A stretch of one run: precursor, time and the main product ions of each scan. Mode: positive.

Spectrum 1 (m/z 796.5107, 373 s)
89.060 (2) 133.086 (4) 221.139 (1) 227.202 (2)
595.331 (2) 792.560 (3) 793.478 (11) 793.976 (10)
794.476 (4) 794.992 (2) 796.513 (100)

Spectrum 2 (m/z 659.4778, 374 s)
85.101 (2) 87.043 (1) 89.059 (10) 121.066 (2)
124.081 (1) 133.086 (11) 177.113 (6) 199.126 (1)
221.139 (3) 227.201 (100) 228.205 (13) 229.207 (2)
243.153 (2) 247.208 (1) 265.165 (2) 291.230 (3)
359.277 (1) 463.252 (3) 641.449 (10) 642.449 (5)
643.456 (1) 659.478 (18)

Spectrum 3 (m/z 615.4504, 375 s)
89.059 (6) 133.086 (7) 177.113 (4) 221.139 (2)
227.202 (100) 228.204 (16) 229.207 (1) 247.206 (1)
291.233 (1) 419.225 (2) 597.421 (13) 598.425 (5)
599.428 (1) 615.452 (13)

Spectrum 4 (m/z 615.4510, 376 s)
89.059 (7) 133.086 (9) 177.112 (5) 221.139 (2)
227.201 (100) 228.205 (17) 229.207 (1) 265.168 (1)
359.280 (1) 419.224 (2) 597.421 (21) 598.424 (7)
599.427 (2) 615.452 (21)

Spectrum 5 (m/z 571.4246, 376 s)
89.059 (5) 133.086 (5) 177.112 (4) 221.140 (1)
227.201 (100) 228.205 (17) 229.207 (1) 359.280 (1)
375.200 (1) 553.396 (16) 554.399 (5) 555.402 (1)
571.424 (9)

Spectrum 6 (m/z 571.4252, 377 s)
89.060 (4) 133.086 (4) 177.112 (3) 221.139 (1)
227.201 (100) 228.205 (16) 229.207 (1) 553.395 (17)
554.400 (5) 571.425 (10)

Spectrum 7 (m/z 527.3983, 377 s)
89.059 (3) 133.086 (5) 177.113 (3) 227.201 (100)
228.205 (14) 229.207 (1) 509.369 (17) 510.374 (5)
527.398 (5)

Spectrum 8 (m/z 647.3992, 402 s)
81.071 (8) 89.059 (9) 133.085 (9) 155.097 (8)
159.118 (6) 177.114 (10) 219.127 (6) 227.201 (7)
285.252 (11) 291.228 (6) 345.275 (13) 405.302 (7)
508.500 (7) 518.180 (6) 525.343 (10) 529.357 (7)
585.372 (9) 593.335 (6) 606.291 (7) 644.403 (8)
645.410 (16) 647.398 (100)

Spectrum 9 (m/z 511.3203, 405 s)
89.058 (11) 117.091 (8) 133.085 (5) 166.089 (5)
175.132 (7) 177.112 (16) 211.203 (4) 227.200 (100)
228.206 (15) 233.182 (4) 255.233 (54) 256.235 (18)
299.190 (4) 337.236 (4) 391.277 (4) 446.341 (4)
449.278 (4) 465.342 (8) 492.385 (4) 508.301 (7)
509.307 (8) 511.318 (90)

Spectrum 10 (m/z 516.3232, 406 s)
94.073 (2) 117.091 (4) 133.083 (3) 169.119 (2)
177.116 (2) 186.123 (4) 187.150 (2) 233.199 (2)
255.233 (4) 256.240 (3) 334.972 (2) 358.275 (3)
393.301 (3) 447.294 (2) 450.777 (2) 489.300 (3)
496.355 (2) 500.362 (3) 513.343 (3) 514.268 (2)
514.414 (2) 516.322 (100)

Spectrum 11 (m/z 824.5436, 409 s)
255.234 (2) 256.236 (2) 257.239 (1) 595.333 (3)
820.591 (1) 821.594 (1) 824.541 (100)

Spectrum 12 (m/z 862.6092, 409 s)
89.059 (3) 117.092 (3) 131.069 (2) 133.086 (8)
177.114 (3) 195.176 (1) 221.135 (2) 255.233 (100)
256.235 (18) 257.240 (2) 639.359 (3) 656.382 (2)
688.405 (1) 699.914 (2) 745.408 (2) 779.518 (3)
845.590 (4) 858.528 (2) 859.475 (3) 859.547 (2)
860.511 (2) 862.610 (59)

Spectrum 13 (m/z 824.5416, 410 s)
255.233 (2) 256.233 (2) 595.328 (1) 820.604 (2)
821.590 (1) 824.544 (100)

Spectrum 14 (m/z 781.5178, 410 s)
551.303 (1) 779.513 (100) 781.518 (12)

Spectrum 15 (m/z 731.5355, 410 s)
89.059 (6) 133.086 (6) 177.113 (3) 255.232 (100)
256.237 (18) 257.238 (2) 299.257 (1) 387.311 (1)
507.280 (2) 713.505 (10) 714.503 (5) 731.535 (35)

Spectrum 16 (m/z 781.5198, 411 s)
551.302 (1) 779.513 (100) 781.521 (10)

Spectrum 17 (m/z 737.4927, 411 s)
507.278 (1) 735.487 (100) 737.493 (11)

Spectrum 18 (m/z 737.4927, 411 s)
507.275 (1) 735.487 (100) 737.494 (11)

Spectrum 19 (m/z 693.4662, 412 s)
691.461 (100) 693.466 (10)

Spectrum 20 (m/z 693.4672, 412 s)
463.249 (1) 691.461 (100) 693.467 (11)

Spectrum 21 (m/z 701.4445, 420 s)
89.059 (5) 184.072 (3) 199.134 (2) 200.151 (3)
213.119 (2) 215.131 (3) 216.131 (2) 243.120 (3)
303.141 (2) 335.264 (3) 429.273 (2) 512.567 (2)
527.358 (2) 546.538 (2) 637.664 (2) 653.775 (2)
681.789 (3) 698.410 (5) 698.505 (2) 699.375 (4)
699.418 (2) 701.445 (100)

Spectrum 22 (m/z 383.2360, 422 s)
79.054 (57) 81.070 (83) 97.063 (85) 107.088 (43)
119.085 (49) 121.064 (36) 127.074 (47) 129.045 (36)
135.116 (91) 155.071 (49) 171.116 (42) 179.127 (40)
189.162 (43) 227.127 (57) 239.173 (51) 243.221 (83)
263.240 (49) 265.257 (96) 285.258 (51) 306.287 (89)
381.256 (100) 381.330 (38)

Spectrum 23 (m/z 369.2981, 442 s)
109.097 (6) 147.118 (10) 179.173 (6) 181.192 (6)
186.136 (4) 272.232 (5) 280.945 (6) 307.266 (4)
342.283 (4) 352.360 (6) 354.296 (5) 367.291 (5)
367.345 (3) 369.296 (100)

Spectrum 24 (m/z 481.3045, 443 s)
81.032 (23) 121.100 (19) 133.079 (24) 133.101 (19)
149.132 (24) 151.088 (19) 174.917 (20) 175.144 (28)
199.172 (20) 201.127 (34) 203.177 (23) 214.120 (20)
238.072 (18) 256.236 (38) 259.239 (19) 283.269 (100)
285.109 (26) 309.322 (20) 337.260 (19) 347.797 (22)
478.317 (18) 479.335 (72)

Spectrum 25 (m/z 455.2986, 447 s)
97.102 (2) 124.085 (3) 133.087 (2) 155.134 (3)
174.102 (3) 177.158 (3) 180.151 (3) 197.155 (2)
207.177 (3) 209.156 (3) 221.160 (3) 235.165 (2)
284.264 (3) 366.219 (4) 367.299 (3) 396.747 (3)
411.317 (3) 417.176 (3) 423.359 (3) 437.311 (3)
453.328 (3) 455.299 (100)

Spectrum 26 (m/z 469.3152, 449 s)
81.070 (2) 83.082 (1) 89.059 (1) 188.077 (2)
190.172 (2) 199.006 (2) 205.102 (3) 209.192 (2)
218.819 (2) 221.141 (1) 232.259 (2) 265.263 (2)
309.280 (2) 310.236 (1) 311.328 (2) 391.354 (2)
428.370 (2) 466.332 (2) 467.346 (1) 467.410 (2)
467.769 (2) 469.314 (100)

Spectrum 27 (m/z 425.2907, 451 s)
89.062 (6) 120.091 (4) 161.130 (5) 162.068 (3)
165.095 (4) 177.091 (4) 180.055 (5) 184.088 (5)
205.121 (5) 278.195 (4) 283.260 (13) 297.243 (4)
300.204 (4) 301.131 (4) 322.319 (4) 355.800 (4)
379.327 (4) 381.296 (5) 410.336 (4) 423.378 (3)
425.286 (100)

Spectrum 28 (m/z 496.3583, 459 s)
89.056 (46) 117.094 (24) 120.088 (12) 124.084 (13)
133.085 (100) 137.100 (14) 155.969 (12) 166.090 (21)
177.111 (30) 188.092 (12) 197.140 (13) 199.126 (12)
232.126 (12) 238.896 (12) 254.152 (17) 283.181 (19)
373.713 (19) 423.258 (17) 435.349 (13) 485.340 (12)
486.351 (14) 494.403 (14)

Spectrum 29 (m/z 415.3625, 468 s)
85.068 (3) 97.099 (6) 111.116 (5) 125.085 (3)
125.131 (4) 127.151 (5) 135.081 (3) 136.117 (3)
150.065 (5) 151.076 (100) 152.077 (23) 153.167 (3)
177.090 (15) 191.109 (16) 196.216 (3) 205.123 (6)
207.129 (3) 309.279 (14) 313.299 (4) 373.311 (3)
413.347 (8) 413.386 (4)

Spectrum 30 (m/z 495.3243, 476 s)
89.058 (15) 90.048 (5) 133.088 (8) 161.134 (5)
171.073 (5) 183.084 (5) 200.109 (5) 211.156 (5)
231.187 (5) 299.216 (5) 311.251 (6) 311.293 (29)
312.299 (18) 389.256 (5) 397.234 (5) 420.223 (5)
422.311 (5) 433.324 (5) 470.280 (5) 475.369 (5)
493.360 (9) 495.323 (100)

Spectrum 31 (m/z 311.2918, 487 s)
81.069 (1) 83.067 (2) 95.089 (2) 109.101 (2)
139.147 (1) 184.162 (1) 214.172 (2) 221.187 (1)
270.276 (1) 275.196 (1) 278.253 (1) 284.312 (1)
309.131 (2) 309.267 (1) 309.315 (6) 311.296 (100)

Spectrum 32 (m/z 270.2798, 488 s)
85.084 (6) 97.060 (8) 97.101 (8) 98.108 (11)
110.097 (6) 251.198 (5) 255.250 (4) 261.825 (7)
270.276 (100)

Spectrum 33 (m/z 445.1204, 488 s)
91.058 (2) 137.095 (4) 149.048 (5) 164.083 (4)
165.091 (100) 166.095 (8) 167.057 (4) 177.095 (3)
187.146 (3) 195.123 (3) 205.124 (3) 231.138 (2)
275.271 (3) 301.215 (2) 359.026 (9) 360.024 (3)
361.023 (3) 427.357 (11) 428.361 (6) 429.089 (4)
429.370 (3) 443.355 (3)

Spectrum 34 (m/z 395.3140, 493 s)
125.006 (4) 151.149 (6) 163.113 (5) 177.089 (4)
177.158 (4) 183.121 (4) 210.037 (3) 210.148 (4)
215.190 (3) 247.234 (4) 251.078 (4) 268.110 (3)
269.188 (3) 285.076 (3) 347.037 (6) 348.179 (3)
356.841 (7) 375.171 (4) 379.305 (6) 380.170 (4)
393.320 (12) 395.310 (100)

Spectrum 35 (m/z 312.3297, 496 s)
79.054 (5) 85.102 (3) 95.085 (4) 111.113 (5)
135.041 (5) 156.094 (4) 181.159 (5) 201.162 (4)
220.883 (3) 241.952 (6) 243.968 (8) 257.183 (5)
266.866 (3) 297.124 (4) 312.328 (100)

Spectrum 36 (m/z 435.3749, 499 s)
80.974 (3) 98.983 (100) 116.993 (12) 156.095 (3)
178.965 (3) 179.001 (3) 179.109 (4) 213.000 (2)
214.985 (3) 229.001 (3) 265.147 (2) 267.083 (4)
285.184 (3) 293.358 (3) 305.317 (2) 331.281 (3)
393.307 (7) 394.293 (3) 400.171 (3) 402.332 (3)
416.366 (3) 433.295 (8)

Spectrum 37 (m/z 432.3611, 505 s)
97.063 (8) 97.101 (7) 98.984 (72) 133.104 (6)
135.080 (6) 153.054 (6) 163.078 (12) 163.109 (5)
164.083 (29) 165.093 (8) 166.092 (9) 176.082 (11)
189.091 (9) 191.107 (100) 192.113 (24) 198.994 (5)
234.231 (5) 414.357 (9) 415.358 (5) 429.379 (9)
430.389 (5) 432.359 (69)

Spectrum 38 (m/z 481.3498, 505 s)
145.103 (5) 150.138 (7) 151.073 (8) 159.089 (6)
165.087 (5) 194.161 (8) 221.139 (8) 223.141 (6)
242.886 (7) 307.065 (6) 307.220 (11) 309.180 (7)
313.277 (6) 333.210 (7) 346.353 (8) 358.251 (8)
475.683 (7) 479.220 (6) 479.307 (6) 479.339 (13)
479.808 (6) 481.345 (100)

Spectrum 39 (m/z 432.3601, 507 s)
83.087 (5) 95.085 (4) 98.984 (64) 116.991 (5)
123.116 (4) 135.081 (6) 151.076 (15) 152.084 (9)
153.057 (4) 164.084 (24) 165.085 (6) 176.089 (4)
189.093 (19) 190.097 (5) 191.106 (100) 192.110 (23)
267.171 (7) 403.324 (4) 414.354 (10) 415.361 (5)
430.379 (6) 432.359 (96)

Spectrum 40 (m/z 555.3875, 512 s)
83.082 (1) 86.061 (4) 99.081 (2) 102.077 (3)
115.077 (3) 117.089 (4) 121.102 (2) 142.034 (2)
145.101 (2) 159.195 (2) 171.117 (2) 175.139 (3)
186.112 (2) 209.154 (2) 219.118 (2) 227.205 (2)
242.204 (2) 296.261 (2) 512.242 (2) 552.442 (4)
553.418 (3) 555.387 (100)

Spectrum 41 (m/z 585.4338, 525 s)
115.075 (5) 117.092 (23) 135.104 (8) 173.159 (6)
175.136 (15) 200.123 (6) 225.150 (8) 233.174 (8)
234.175 (7) 256.183 (6) 280.176 (5) 291.213 (6)
308.950 (7) 411.980 (7) 475.990 (6) 558.011 (18)
567.432 (7) 582.369 (10) 583.308 (5) 583.367 (10)
583.448 (7) 585.436 (100)

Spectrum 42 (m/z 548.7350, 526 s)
99.084 (18) 108.085 (11) 117.090 (100) 146.110 (17)
157.121 (15) 171.136 (20) 175.135 (94) 188.081 (15)
199.169 (81) 200.169 (17) 204.154 (13) 214.152 (10)
227.201 (71) 228.203 (18) 233.173 (30) 251.207 (10)
255.229 (27) 291.219 (10) 325.279 (10) 349.259 (15)
533.633 (11) 545.370 (13)

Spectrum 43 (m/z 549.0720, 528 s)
99.082 (7) 115.075 (9) 117.090 (100) 118.095 (14)
137.107 (13) 146.111 (19) 171.136 (16) 175.132 (88)
176.136 (8) 204.152 (15) 227.204 (10) 233.176 (57)
234.179 (13) 244.177 (7) 255.230 (8) 256.231 (9)
280.905 (10) 282.279 (14) 291.212 (8) 296.254 (11)
349.249 (14) 530.409 (9)

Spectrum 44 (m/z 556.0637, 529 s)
85.099 (5) 87.043 (5) 99.078 (5) 117.090 (36)
133.092 (4) 157.104 (5) 171.015 (3) 175.131 (23)
186.122 (25) 204.154 (3) 215.147 (24) 227.202 (8)
233.175 (17) 244.166 (10) 273.185 (5) 291.211 (6)
291.241 (3) 292.237 (4) 313.198 (3) 536.502 (3)
553.408 (100) 554.413 (37)

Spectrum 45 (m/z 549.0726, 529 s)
87.044 (8) 99.079 (8) 108.088 (29) 115.075 (10)
117.090 (100) 118.093 (17) 123.042 (5) 137.103 (10)
146.109 (17) 160.040 (7) 175.133 (64) 176.131 (7)
191.098 (7) 204.153 (15) 227.202 (8) 233.176 (40)
262.200 (9) 282.272 (6) 291.215 (14) 296.256 (6)
311.293 (7) 339.965 (7)

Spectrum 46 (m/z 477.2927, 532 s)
85.096 (2) 95.084 (2) 98.983 (100) 99.112 (2)
116.995 (2) 131.128 (2) 137.056 (3) 162.139 (3)
171.013 (3) 175.075 (2) 233.023 (3) 253.042 (4)
267.172 (13) 309.105 (3) 365.167 (10) 383.176 (4)
421.225 (3) 435.356 (20) 436.360 (5) 441.320 (2)
475.304 (4) 475.405 (3)

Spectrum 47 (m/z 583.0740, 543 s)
81.031 (32) 101.092 (22) 117.091 (100) 175.133 (65)
180.970 (20) 215.146 (40) 244.171 (25) 255.231 (36)
259.826 (22) 273.186 (41) 280.245 (24) 282.281 (32)
380.746 (28) 393.968 (47) 475.997 (24) 531.251 (27)
545.350 (20) 545.877 (24) 553.390 (21) 558.018 (87)
580.389 (27) 580.886 (32)

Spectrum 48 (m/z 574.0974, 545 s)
87.041 (29) 99.081 (12) 117.091 (100) 157.106 (13)
166.127 (12) 175.134 (63) 186.124 (45) 189.163 (12)
204.153 (27) 215.120 (13) 215.145 (42) 227.197 (22)
233.175 (72) 244.166 (20) 275.216 (12) 302.212 (15)
331.204 (12) 334.244 (15) 389.254 (20) 407.295 (21)
571.420 (34) 572.034 (39)

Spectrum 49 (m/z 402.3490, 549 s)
112.118 (2) 136.052 (19) 137.061 (16) 138.066 (12)
139.063 (3) 150.070 (5) 151.103 (2) 163.075 (2)
163.110 (2) 177.092 (14) 178.063 (2) 178.091 (4)
193.185 (2) 205.119 (2) 277.218 (3) 283.155 (2)
291.926 (2) 383.335 (2) 400.277 (4) 400.304 (2)
400.358 (4) 402.349 (100)

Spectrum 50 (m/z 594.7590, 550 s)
81.030 (41) 87.048 (12) 115.075 (24) 117.090 (100)
175.135 (92) 186.128 (18) 215.144 (28) 233.181 (30)
244.167 (21) 255.153 (18) 273.183 (17) 279.202 (17)
291.213 (37) 310.312 (57) 311.300 (16) 311.715 (12)
313.197 (22) 367.275 (14) 390.774 (13) 447.304 (12)
563.382 (23) 575.508 (15)

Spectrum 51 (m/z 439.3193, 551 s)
88.048 (3) 97.102 (7) 98.985 (100) 99.988 (3)
116.995 (4) 139.112 (4) 153.130 (7) 163.148 (3)
166.160 (3) 173.021 (51) 175.151 (3) 185.173 (3)
187.151 (3) 191.031 (8) 237.228 (4) 261.169 (3)
322.371 (4) 421.349 (6) 436.928 (3) 437.241 (13)
437.386 (15) 439.317 (94)

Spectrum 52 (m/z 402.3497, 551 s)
121.063 (2) 124.053 (1) 136.051 (7) 137.060 (21)
138.067 (10) 139.069 (1) 149.059 (2) 149.096 (1)
150.068 (4) 151.075 (1) 163.075 (3) 164.080 (1)
177.092 (19) 178.096 (3) 191.109 (1) 359.291 (1)
402.349 (100)

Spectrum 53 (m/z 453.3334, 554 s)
121.102 (4) 128.103 (6) 133.083 (4) 186.834 (5)
187.035 (67) 188.042 (4) 205.052 (13) 205.194 (3)
228.230 (5) 243.212 (5) 281.153 (4) 300.732 (5)
341.213 (5) 411.374 (4) 435.386 (9) 436.461 (7)
451.396 (14) 453.332 (100)

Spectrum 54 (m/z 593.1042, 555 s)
81.030 (20) 87.043 (12) 117.090 (100) 118.095 (8)
146.116 (9) 165.091 (14) 175.133 (41) 186.126 (21)
215.148 (12) 233.174 (32) 265.106 (15) 273.189 (17)
291.216 (16) 291.723 (9) 310.311 (20) 311.320 (15)
313.196 (9) 331.231 (8) 349.260 (9) 389.250 (9)
431.381 (9) 590.394 (8)

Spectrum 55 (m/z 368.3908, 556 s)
109.100 (6) 141.119 (5) 149.135 (6) 159.191 (9)
183.187 (7) 187.145 (6) 197.153 (6) 198.124 (9)
213.159 (6) 233.155 (6) 239.007 (7) 256.274 (7)
311.291 (7) 312.324 (6) 350.329 (6) 351.255 (6)
355.080 (11) 368.389 (100)

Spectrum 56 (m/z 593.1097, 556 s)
81.033 (25) 117.090 (100) 175.134 (25) 176.131 (28)
186.124 (37) 196.139 (9) 204.157 (13) 215.147 (44)
233.175 (29) 244.112 (10) 244.168 (31) 262.197 (18)
273.185 (10) 282.284 (14) 291.215 (15) 309.322 (10)
310.308 (28) 311.311 (16) 349.257 (10) 389.252 (15)
564.385 (10) 591.483 (16)

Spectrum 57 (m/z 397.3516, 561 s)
81.071 (6) 95.086 (7) 97.066 (11) 109.067 (6)
109.081 (9) 121.103 (10) 123.078 (4) 157.101 (4)
163.107 (7) 182.195 (4) 190.906 (5) 200.200 (4)
203.141 (9) 255.089 (5) 259.118 (6) 271.124 (8)
311.296 (6) 312.333 (5) 351.655 (4) 352.246 (6)
357.287 (5) 397.346 (100)

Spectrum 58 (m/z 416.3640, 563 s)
119.087 (7) 123.080 (3) 124.085 (3) 129.073 (2)
137.062 (2) 145.101 (2) 150.066 (16) 151.075 (94)
152.081 (11) 153.083 (2) 161.099 (2) 165.091 (4)
176.088 (2) 177.091 (10) 191.108 (17) 192.078 (2)
192.107 (4) 205.120 (5) 219.154 (2) 231.202 (2)
414.290 (4) 416.365 (100)

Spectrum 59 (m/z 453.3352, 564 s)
98.984 (3) 125.129 (3) 127.147 (4) 133.084 (2)
137.111 (4) 137.136 (4) 187.037 (46) 188.042 (6)
205.047 (4) 253.194 (2) 254.165 (3) 259.326 (4)
285.143 (2) 311.205 (3) 313.273 (3) 424.348 (4)
434.325 (3) 436.257 (3) 450.409 (2) 451.368 (3)
451.412 (4) 453.332 (100)

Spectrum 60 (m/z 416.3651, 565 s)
111.044 (1) 122.072 (2) 123.082 (1) 135.079 (1)
138.068 (1) 149.096 (1) 150.068 (12) 151.075 (62)
152.081 (11) 164.083 (2) 165.092 (2) 173.095 (1)
176.082 (1) 177.092 (6) 178.095 (1) 191.107 (16)
192.110 (2) 205.122 (3) 206.128 (1) 219.137 (1)
414.382 (1) 416.366 (100)

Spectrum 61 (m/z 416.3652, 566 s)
83.085 (1) 122.073 (2) 123.082 (2) 135.081 (1)
149.096 (1) 150.068 (12) 151.076 (65) 152.081 (10)
163.075 (1) 163.113 (1) 164.083 (2) 165.090 (1)
176.086 (1) 177.091 (7) 179.107 (1) 191.107 (16)
192.110 (2) 205.122 (3) 219.137 (1) 416.366 (100)

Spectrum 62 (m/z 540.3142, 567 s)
220.998 (10) 235.008 (14) 251.002 (34) 252.977 (13)
253.017 (24) 255.255 (10) 270.280 (11) 272.258 (10)
282.282 (100) 283.286 (12) 299.298 (10) 329.118 (10)
479.264 (12) 481.274 (17) 482.278 (20) 517.295 (14)
519.298 (12) 524.502 (24) 525.510 (13) 537.543 (27)
538.535 (25) 540.317 (50)

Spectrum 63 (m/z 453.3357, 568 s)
116.993 (11) 121.103 (10) 125.092 (9) 125.128 (7)
147.117 (9) 168.096 (6) 187.041 (89) 205.042 (10)
242.101 (6) 269.140 (7) 313.282 (6) 316.188 (7)
322.250 (7) 359.379 (11) 361.791 (7) 398.378 (5)
404.361 (6) 433.208 (8) 439.350 (6) 450.384 (12)
451.397 (11) 453.334 (100)

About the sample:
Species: Homo sapiens
Instrument: maXis impact HD
Sample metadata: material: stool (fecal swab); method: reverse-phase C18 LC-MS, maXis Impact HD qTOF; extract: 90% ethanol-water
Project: American Gut Phase 1 - Metabolomics
Repository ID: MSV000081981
